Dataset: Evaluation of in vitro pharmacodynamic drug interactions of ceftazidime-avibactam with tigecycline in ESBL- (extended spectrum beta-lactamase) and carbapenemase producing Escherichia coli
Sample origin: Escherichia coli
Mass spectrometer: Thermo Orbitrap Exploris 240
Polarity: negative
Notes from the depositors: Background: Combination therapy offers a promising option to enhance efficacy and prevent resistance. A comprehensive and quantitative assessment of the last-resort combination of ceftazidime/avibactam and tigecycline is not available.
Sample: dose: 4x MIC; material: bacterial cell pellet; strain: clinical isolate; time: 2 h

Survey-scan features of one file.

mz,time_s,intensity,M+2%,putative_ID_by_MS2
623.573,40,1.9e7,10,C38H75N2O4-
651.605,40,3.7e6,25,C40H79N2O4-
637.536,40,2.7e6,13,
366.338,41,5.7e6,-,
451.453,41,1.1e7,7,
403.236,41,9.5e6,-,
493.499,41,7.3e6,-,
449.437,41,6.2e6,-,C30H57O2-
396.219,41,6.1e6,-,C24H30NO4-
310.275,41,5.3e6,-,C19H36NO2-
491.484,41,5.1e6,-,
535.546,41,4.7e6,-,
428.375,41,4.5e6,-,
65.015,41,3.9e6,-,
507.515,41,3.9e6,-,
577.593,41,3.3e6,-,
351.327,41,3.3e6,-,
223.134,41,2.7e6,-,
367.359,42,2.3e7,4,
473.283,42,2.1e7,5,C28H42O4P-
250.145,42,1.8e7,-,C14H20NO3-
409.406,42,1.8e7,3,
365.343,42,1.3e7,11,
407.390,42,1.2e7,-,
381.375,42,9.6e6,-,
61.988,42,6.9e6,-,
423.421,42,6.8e6,-,
233.191,42,5.9e6,-,
465.468,42,5.5e6,-,
417.323,42,4.6e6,-,
419.231,42,4.5e6,-,
406.235,42,3.4e6,-,
372.313,42,2.8e6,-,
242.176,42,2.8e6,-,
374.246,43,1.7e8,3,
434.267,43,1.0e8,3,
390.241,43,8.4e7,2,C21H32N3O4-
106.041,43,4.0e7,-,C5H4N3-
420.251,43,9.6e6,-,
107.036,43,4.3e6,-,
83.025,43,3.9e6,-,C3H3N2O-
412.344,43,3.2e6,-,
233.155,43,2.3e7,-,
248.166,43,1.6e7,-,
205.160,43,1.5e7,-,
714.579,43,4.0e6,-,
408.215,43,3.8e6,-,
339.327,44,1.7e8,3,
325.312,44,5.7e7,2,
211.134,44,5.4e7,-,C12H19O3-
323.296,44,1.9e7,-,C21H39O2-
221.155,44,8.5e6,-,C14H21O2-
421.227,44,6.1e6,-,C20H37O7S-
337.312,44,6.0e6,8,
309.280,44,3.8e6,-,
353.343,44,3.6e6,-,
239.166,44,2.8e6,-,
311.296,44,5.3e7,2,
297.280,44,2.1e7,-,
410.222,44,1.7e7,31,
379.253,44,1.0e7,-,
658.517,44,7.6e6,-,
349.242,44,7.6e6,-,
61.988,44,7.5e6,-,
239.060,44,7.1e6,-,
223.029,44,5.0e6,-,
714.452,44,3.6e6,-,
165.041,44,3.5e6,-,
313.079,44,3.2e6,-,
167.144,44,3.2e6,-,
367.232,44,2.9e6,-,
435.315,44,2.6e6,-,
339.200,45,5.4e8,4,
293.180,45,5.0e7,4,C14H29O4S-
337.206,45,3.1e7,7,
381.232,45,2.1e7,-,
321.211,45,1.4e7,-,C16H33O4S-
353.216,45,1.3e7,-,
425.259,45,7.8e6,-,
351.221,45,4.4e6,-,
365.238,45,3.0e6,-,
283.264,46,5.8e8,2,
325.185,46,4.8e8,4,C18H29O3S-
311.169,46,2.0e8,3,C17H27O3S-
265.148,46,5.5e7,-,C12H26O4S [M-H]-
309.174,46,2.3e7,-,
319.232,46,2.3e7,6,C17H35O3S-
297.153,46,2.1e7,-,C16H25O3S-
305.216,46,2.1e7,-,
353.201,46,1.1e7,-,
295.264,46,8.3e6,-,
193.087,46,7.5e6,-,
397.227,46,5.5e6,-,
469.284,46,2.6e6,-,
249.150,46,2.6e6,-,
255.233,46,8.4e8,1,
281.249,46,2.4e8,2,
269.249,46,5.8e7,1,
267.233,46,4.2e7,-,
239.202,46,1.7e7,-,
